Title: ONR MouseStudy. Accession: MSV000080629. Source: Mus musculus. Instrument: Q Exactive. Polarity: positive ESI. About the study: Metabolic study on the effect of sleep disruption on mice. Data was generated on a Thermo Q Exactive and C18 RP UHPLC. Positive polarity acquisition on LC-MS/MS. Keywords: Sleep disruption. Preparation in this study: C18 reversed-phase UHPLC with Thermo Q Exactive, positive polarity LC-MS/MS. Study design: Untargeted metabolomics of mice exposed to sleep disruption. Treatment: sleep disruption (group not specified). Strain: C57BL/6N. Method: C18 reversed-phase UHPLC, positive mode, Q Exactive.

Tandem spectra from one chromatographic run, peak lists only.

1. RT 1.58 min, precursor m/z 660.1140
mz:471.0703 | rel_int:5
mz:454.0638 | rel_int:24
mz:453.0606 | rel_int:100
mz:283.0316 | rel_int:9
mz:282.0281 | rel_int:92
mz:265.0209 | rel_int:10
mz:264.0177 | rel_int:95
mz:256.0490 | rel_int:6
mz:246.0061 | rel_int:8
mz:238.0387 | rel_int:9

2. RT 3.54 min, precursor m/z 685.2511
mz:464.2171 | rel_int:8
mz:415.2362 | rel_int:8
mz:397.1068 | rel_int:10
mz:302.1569 | rel_int:10
mz:301.1540 | rel_int:41
mz:300.1414 | rel_int:20
mz:299.1385 | rel_int:100
mz:271.0593 | rel_int:16
mz:181.1049 | rel_int:6
mz:180.1021 | rel_int:48
